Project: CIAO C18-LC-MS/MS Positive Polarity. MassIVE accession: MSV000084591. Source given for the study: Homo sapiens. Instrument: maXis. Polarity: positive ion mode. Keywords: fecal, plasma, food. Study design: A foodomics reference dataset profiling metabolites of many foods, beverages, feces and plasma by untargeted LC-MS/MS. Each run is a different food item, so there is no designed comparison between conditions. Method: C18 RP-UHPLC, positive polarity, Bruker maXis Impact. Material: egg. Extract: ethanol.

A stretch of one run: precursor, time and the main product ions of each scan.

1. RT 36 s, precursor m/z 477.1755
(128.0002,5)
(200.0586,14)
(210.0412,4)
(218.0697,6)
(220.1176,5)
(240.0554,4)
(258.0658,74)
(259.0658,10)
(276.0758,100)
(277.0786,16)
(294.0859,21)
(429.1565,4)
(459.1647,11)
(477.1753,30)

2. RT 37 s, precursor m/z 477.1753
(128.0018,7)
(146.0119,6)
(155.9936,5)
(200.0573,10)
(210.0470,5)
(218.0697,4)
(228.0555,4)
(236.0795,7)
(240.0553,6)
(242.1020,10)
(258.0649,98)
(259.0661,9)
(276.0751,100)
(277.0782,6)
(294.0846,18)
(347.1135,7)
(388.1293,4)
(429.1575,4)
(459.1635,12)
(477.1751,29)

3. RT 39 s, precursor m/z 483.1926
(134.0184,11)
(209.0788,6)
(242.0997,34)
(243.1028,5)
(246.0685,12)
(264.0819,100)
(265.0861,12)
(267.1204,28)
(276.0756,8)

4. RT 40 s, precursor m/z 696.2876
(242.0988,10)
(258.0686,22)
(264.0824,7)
(276.0750,20)
(294.0877,9)
(459.1611,14)
(460.1728,5)
(477.1756,100)
(478.1787,23)
(499.1577,5)
(505.1740,4)
(622.0168,9)
(693.2863,4)

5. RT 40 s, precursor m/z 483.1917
(123.0405,8)
(209.0796,10)
(216.0533,7)
(242.0996,33)
(246.0689,6)
(253.1053,5)
(264.0829,100)
(265.0888,15)
(267.1198,30)
(276.0747,5)

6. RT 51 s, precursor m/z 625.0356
(477.9896,4)
(540.0061,12)
(622.0290,100)
(623.0314,19)

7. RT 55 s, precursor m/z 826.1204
(188.0701,31)
(189.0738,5)
(205.0963,13)
(622.0294,100)
(623.0326,16)

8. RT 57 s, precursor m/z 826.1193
(188.0702,32)
(189.0732,4)
(205.0962,13)
(622.0288,100)
(623.0330,15)

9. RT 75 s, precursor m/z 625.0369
(540.0067,11)
(622.0288,100)
(623.0319,18)

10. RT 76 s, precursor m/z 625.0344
(477.9881,4)
(540.0057,11)
(558.0165,4)
(622.0286,100)
(623.0313,19)

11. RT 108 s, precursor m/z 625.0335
(477.9896,5)
(540.0061,12)
(622.0291,100)
(623.0320,18)

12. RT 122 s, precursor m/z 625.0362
(477.9887,5)
(540.0057,12)
(622.0290,100)
(623.0320,19)

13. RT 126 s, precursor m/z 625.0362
(477.9891,4)
(540.0060,12)
(622.0289,100)
(623.0318,18)

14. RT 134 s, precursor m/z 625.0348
(477.9896,5)
(540.0061,12)
(622.0291,100)
(623.0322,18)

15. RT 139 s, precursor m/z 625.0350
(477.9889,5)
(540.0060,11)
(622.0289,100)
(623.0319,18)

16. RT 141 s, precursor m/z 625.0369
(477.9890,5)
(540.0062,12)
(558.0168,4)
(622.0287,100)
(623.0315,19)

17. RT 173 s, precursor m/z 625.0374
(477.9898,4)
(540.0062,12)
(622.0288,100)
(623.0319,19)

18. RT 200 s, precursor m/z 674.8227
(115.0865,5)
(116.0709,6)
(213.1227,100)
(214.1267,12)
(226.1185,11)
(323.1702,8)
(327.1662,5)
(424.1832,4)
(424.2185,11)
(488.1970,8)
(649.3304,12)

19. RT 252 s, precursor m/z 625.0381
(477.9893,4)
(540.0053,11)
(622.0287,100)
(623.0318,19)

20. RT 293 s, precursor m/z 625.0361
(477.9887,5)
(540.0061,11)
(622.0287,100)
(623.0317,19)

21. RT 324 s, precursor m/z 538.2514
(123.0404,3)
(123.0826,3)
(137.0578,3)
(221.1110,4)
(249.1113,3)
(251.0916,3)
(267.1181,4)
(295.1131,3)
(295.1495,3)
(309.1696,3)
(323.1428,4)
(339.1354,3)
(353.1531,4)
(353.1942,3)
(502.2290,16)
(504.2291,3)
(520.2374,22)
(521.2386,6)
(522.2325,4)
(538.2511,100)

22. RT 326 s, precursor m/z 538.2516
(123.0426,6)
(123.0780,5)
(137.0988,4)
(179.1068,5)
(181.0821,6)
(189.0883,4)
(207.0990,4)
(223.0935,6)
(237.1110,7)
(271.1951,4)
(281.1328,4)
(282.1017,5)
(293.1358,5)
(293.1740,6)
(295.1159,5)
(295.1522,6)
(309.1263,4)
(323.1345,5)
(351.1740,5)
(353.1607,4)
(502.2285,22)
(503.2427,5)
(520.2357,26)
(521.2402,13)
(538.2512,100)

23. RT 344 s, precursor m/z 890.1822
(86.0953,13)
(157.0954,12)
(167.0820,15)
(183.1501,21)
(185.0929,15)
(201.1224,37)
(211.1431,16)
(229.1184,29)
(229.1537,100)
(230.1550,21)
(269.1258,29)
(298.1760,11)
(316.1497,13)
(382.2064,12)
(412.2174,32)
(495.2953,16)
(525.3054,21)
(567.2385,13)
(673.9137,28)
(674.4187,13)
(674.9108,14)
(683.3511,11)
(697.3466,13)
(796.4429,15)
(822.5231,73)
(823.5238,35)
(867.4571,13)
(868.4579,11)

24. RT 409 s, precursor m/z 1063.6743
(104.1067,25)
(184.0729,42)
(502.3299,5)
(520.3398,100)
(521.3433,29)
(522.3453,5)
(526.3292,5)
(542.3218,8)
(544.3398,96)
(545.3434,29)
(546.3468,5)
(1063.6730,31)

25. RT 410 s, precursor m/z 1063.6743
(104.1064,28)
(184.0727,51)
(185.0762,4)
(483.2468,6)
(520.3401,100)
(521.3441,30)
(522.3474,6)
(526.3287,7)
(542.3203,13)
(543.3239,4)
(544.3399,99)
(545.3433,32)
(546.3464,5)
(566.3236,7)
(1063.6736,28)

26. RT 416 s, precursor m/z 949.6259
(184.0727,100)
(185.0754,6)
(496.3394,68)
(497.3419,18)
(498.2563,6)

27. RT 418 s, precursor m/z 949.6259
(184.0730,100)
(185.0761,6)
(313.2761,5)
(496.3397,70)
(497.3445,18)
(498.2587,9)
(518.3234,6)

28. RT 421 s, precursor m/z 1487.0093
(104.1066,6)
(184.0730,7)
(496.3401,100)
(497.3436,26)
(498.3465,5)
(991.6736,69)
(992.6769,38)
(993.6793,12)

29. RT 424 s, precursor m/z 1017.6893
(104.1066,14)
(184.0728,100)
(185.0764,6)
(459.2484,6)
(478.3301,5)
(496.3398,84)
(497.3433,23)
(518.3217,14)
(519.3256,5)
(522.3557,54)
(523.3590,15)
(1017.6896,31)

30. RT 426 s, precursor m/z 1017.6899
(104.1067,12)
(184.0726,100)
(185.0755,7)
(459.2494,5)
(496.3400,78)
(497.3433,21)
(518.3223,15)
(519.3260,4)
(522.3561,49)
(523.3598,15)
(544.3374,5)
(1017.6885,25)

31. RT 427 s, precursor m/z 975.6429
(104.1068,10)
(184.0726,16)
(478.3292,5)
(496.3401,100)
(497.3435,29)
(498.3456,5)

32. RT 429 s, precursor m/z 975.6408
(104.1069,19)
(184.0726,30)
(339.2887,4)
(478.3317,6)
(485.2645,6)
(496.3391,100)
(497.3442,27)
(498.3474,6)
(518.3182,11)
(522.3577,11)
(523.3553,5)
(544.3396,14)
(545.3440,5)

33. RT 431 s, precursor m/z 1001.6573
(104.1066,15)
(184.0725,16)
(482.3611,34)
(483.3624,8)
(504.3446,5)
(522.3553,100)
(523.3593,30)
(524.3597,5)
(544.3370,10)

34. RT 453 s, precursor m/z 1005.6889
(184.0729,100)
(185.0758,5)
(341.3050,4)
(524.3718,71)
(525.3748,22)
(526.2879,9)

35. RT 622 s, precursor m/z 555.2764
(121.0617,19)
(123.0411,100)
(123.0792,13)
(137.0567,28)
(165.0518,17)
(179.0669,28)
(179.1042,14)
(181.0824,30)
(193.0811,18)
(195.0966,35)
(197.0763,32)
(207.0981,14)
(209.0791,33)
(223.0938,18)
(237.1093,55)
(251.0860,15)
(251.1266,20)
(253.1033,16)
(267.1190,16)
(279.1198,17)
(293.1338,18)
(293.1694,14)
(295.1152,41)
(295.1537,55)
(311.1465,31)
(313.1599,15)
(553.2697,13)
(555.2792,13)

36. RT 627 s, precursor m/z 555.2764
(121.0614,24)
(123.0409,100)
(123.0806,27)
(137.0564,43)
(163.0738,22)
(177.0859,33)
(179.0672,33)
(181.0829,47)
(193.0810,37)
(195.0993,26)
(197.0781,49)
(209.0780,27)
(221.1121,21)
(235.1279,20)
(237.1090,70)
(251.1267,28)
(253.1054,35)
(255.1165,24)
(267.1197,33)
(279.1201,22)
(281.1334,23)
(283.1172,27)
(293.1337,37)
(295.1169,49)
(295.1497,29)
(309.1292,22)
(311.1453,48)
(553.2932,22)

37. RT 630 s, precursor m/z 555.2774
(123.0418,100)
(123.0797,25)
(137.0564,45)
(153.0528,20)
(179.0687,26)
(179.1033,23)
(181.0840,66)
(193.0826,43)
(195.0992,34)
(209.0780,41)
(221.1133,23)
(235.1282,28)
(237.1096,63)
(251.1254,27)
(253.1033,23)
(253.1419,20)
(267.1211,22)
(279.1206,20)
(283.1152,23)
(293.1354,24)
(295.1136,35)
(295.1517,39)
(307.1484,19)
(309.1690,28)
(311.1472,30)
(367.2081,19)
(553.2933,27)
(555.2747,22)

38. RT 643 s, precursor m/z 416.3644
(99.0431,5)
(122.0731,5)
(123.0405,5)
(123.0797,10)
(137.0573,6)
(137.0946,5)
(149.0964,6)
(150.0671,27)
(151.0747,100)
(152.0817,15)
(169.0837,4)
(177.0923,9)
(191.1065,19)
(209.0778,5)
(416.3635,32)

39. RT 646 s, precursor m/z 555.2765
(123.0410,100)
(137.0581,37)
(163.0716,21)
(165.0507,27)
(179.0672,28)
(179.1052,21)
(181.0822,65)
(193.0834,48)
(195.0977,49)
(197.0758,25)
(207.0996,23)
(223.0948,33)
(235.1335,23)
(237.1091,79)
(249.1107,22)
(251.1237,36)
(253.1037,25)
(255.1200,27)
(265.1037,26)
(269.1364,24)
(277.1420,28)
(279.1183,21)
(293.1365,26)
(295.1500,50)
(309.1657,29)
(311.1473,45)
(553.2900,25)
(555.2766,37)

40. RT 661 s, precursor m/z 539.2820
(123.0415,59)
(123.0794,29)
(125.0583,17)
(163.0719,18)
(165.0522,18)
(179.0683,28)
(181.0830,21)
(193.0836,36)
(195.0997,35)
(209.0781,39)
(223.0969,21)
(235.0942,24)
(235.1285,22)
(237.1097,52)
(251.1253,26)
(265.1057,23)
(267.1201,33)
(277.1400,17)
(281.2930,24)
(282.2796,100)
(283.2848,29)
(293.1371,29)
(295.1154,35)
(295.1510,39)
(299.3030,27)
(351.1761,23)
(537.2568,20)
(539.2807,18)

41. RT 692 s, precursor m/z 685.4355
(97.0640,1)
(123.0414,2)
(123.0798,2)
(137.0573,2)
(163.0703,2)
(193.0820,2)
(195.0977,2)
(197.0777,2)
(209.0787,3)
(211.0948,1)
(235.1285,1)
(237.1101,2)
(251.1262,2)
(253.1041,2)
(255.1192,2)
(267.1187,2)
(271.1159,1)
(295.1526,2)
(311.1464,2)
(323.1460,2)
(329.1566,2)
(341.1581,2)
(367.1732,2)
(369.1830,2)
(381.1881,2)
(383.1704,1)
(415.1932,1)
(685.4358,100)

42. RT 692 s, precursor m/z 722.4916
(439.2026,17)
(495.2658,88)
(496.2684,28)
(497.2730,5)
(551.3288,100)
(552.3320,44)
(553.3353,7)
(607.3915,100)
(608.3945,40)
(609.3997,8)
(663.4545,64)
(664.4570,28)
(665.4598,6)
(685.4364,49)
(686.4390,9)

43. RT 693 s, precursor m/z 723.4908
(439.2038,17)
(440.2071,5)
(495.2668,92)
(496.2704,32)
(497.2709,5)
(551.3286,100)
(552.3325,43)
(553.3351,7)
(607.3908,96)
(608.3934,37)
(609.3983,6)
(663.4533,62)
(664.4569,28)
(665.4628,7)
(685.4354,62)
(686.4393,22)

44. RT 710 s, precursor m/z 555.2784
(123.0412,100)
(123.0804,24)
(137.0566,34)
(139.0725,22)
(165.0504,20)
(179.0668,27)
(179.1030,32)
(181.0837,55)
(193.0840,35)
(195.0973,55)
(197.0813,27)
(209.0811,45)
(223.0943,26)
(235.1308,31)
(237.1102,67)
(251.1253,36)
(253.1053,22)
(253.1405,20)
(267.1180,31)
(277.1444,21)
(283.1156,38)
(293.1368,20)
(295.1144,45)
(295.1515,71)
(307.1456,23)
(309.1293,20)
(311.1460,43)
(553.2948,35)

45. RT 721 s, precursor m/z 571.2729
(97.0661,21)
(123.0411,100)
(137.0567,54)
(139.0764,19)
(163.0736,20)
(179.0669,26)
(181.0825,39)
(193.0847,36)
(195.0988,51)
(197.0773,43)
(207.0996,19)
(209.0795,67)
(237.1099,64)
(239.0883,19)
(251.1246,28)
(253.1042,22)
(255.1187,32)
(265.1078,24)
(267.1233,35)
(279.1187,24)
(283.1118,21)
(295.1164,21)
(295.1511,28)
(311.1433,45)
(323.1436,20)
(325.1603,30)
(329.1546,60)
(341.1555,27)

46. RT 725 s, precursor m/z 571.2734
(121.0624,18)
(123.0413,100)
(137.0556,48)
(177.0890,18)
(179.0682,24)
(181.0844,30)
(183.0630,24)
(193.0802,21)
(195.0994,23)
(197.0775,46)
(209.0781,47)
(223.0954,26)
(237.1102,47)
(251.1235,23)
(253.1035,35)
(255.1206,21)
(267.1189,35)
(271.1127,21)
(279.1191,19)
(283.1144,23)
(295.1508,26)
(309.1694,17)
(311.1435,20)
(313.1624,17)
(323.1464,17)
(325.1237,18)
(329.1552,47)
(367.1716,16)

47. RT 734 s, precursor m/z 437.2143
(121.0627,24)
(123.0406,100)
(137.0572,33)
(177.0881,18)
(179.0668,38)
(179.1039,24)
(181.0837,27)
(191.0665,18)
(193.0817,45)
(205.0809,20)
(207.0989,17)
(209.0767,51)
(223.0932,22)
(235.1297,29)
(237.1089,57)
(249.1071,22)
(251.1258,46)
(265.1039,20)
(267.1218,32)
(277.1413,21)
(291.1582,19)
(295.1500,16)
(307.1492,18)
(309.1302,17)
(435.1998,30)
(435.2348,42)
(435.3051,18)
(437.2121,38)

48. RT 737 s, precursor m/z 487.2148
(121.0609,12)
(123.0413,73)
(125.0199,12)
(137.0566,31)
(165.0890,11)
(179.0689,15)
(179.1038,18)
(181.0825,34)
(191.0702,12)
(193.0816,22)
(195.1007,20)
(197.0772,32)
(207.0979,10)
(209.0775,100)
(210.0809,10)
(211.0950,11)
(221.1154,10)
(223.0931,28)
(235.1276,13)
(237.1104,26)
(265.1028,10)
(267.1210,18)
(271.1130,11)
(281.1377,14)
(283.1160,24)
(297.1307,13)
(485.3470,10)
(485.3953,12)

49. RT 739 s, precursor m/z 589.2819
(123.0412,100)
(137.0561,55)
(138.0633,22)
(179.0658,29)
(181.0827,58)
(183.0638,21)
(193.0829,36)
(195.0982,50)
(197.0778,71)
(209.0781,59)
(211.0936,43)
(223.0926,26)
(237.1084,35)
(251.1240,28)
(253.1029,22)
(255.1196,26)
(267.1199,38)
(283.1158,37)
(295.1507,25)
(297.1303,19)
(311.1455,31)
(327.1395,29)
(329.1575,60)
(345.1513,19)
(587.2695,20)
(587.3934,21)
(587.4960,33)
(587.5466,36)

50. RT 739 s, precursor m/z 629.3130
(123.0411,100)
(137.0567,57)
(165.0522,33)
(179.0675,31)
(181.0820,69)
(193.0818,34)
(195.0980,49)
(197.0779,69)
(209.0759,78)
(211.0931,33)
(221.1140,30)
(235.1331,29)
(237.1095,79)
(251.1257,28)
(255.1184,27)
(267.1184,32)
(283.1182,35)
(295.1493,53)
(297.1308,27)
(307.1487,32)
(309.1318,35)
(311.1453,45)
(323.1474,80)
(325.1631,40)
(327.1399,30)
(329.1568,91)
(341.1583,58)
(357.1494,31)

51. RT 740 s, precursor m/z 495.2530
(121.0626,23)
(123.0420,100)
(137.0568,45)
(163.0725,36)
(177.0879,25)
(179.0669,57)
(179.1059,20)
(181.0829,33)
(193.0830,78)
(195.0988,33)
(197.0778,48)
(207.0980,24)
(209.0777,38)
(221.1148,32)
(235.0952,26)
(235.1316,42)
(237.1094,59)
(249.1086,21)
(251.0891,23)
(251.1251,70)
(267.1201,42)
(279.1195,30)
(293.1374,36)
(295.1524,33)
(307.1513,23)
(309.1665,21)
(493.2298,44)
(495.2576,32)
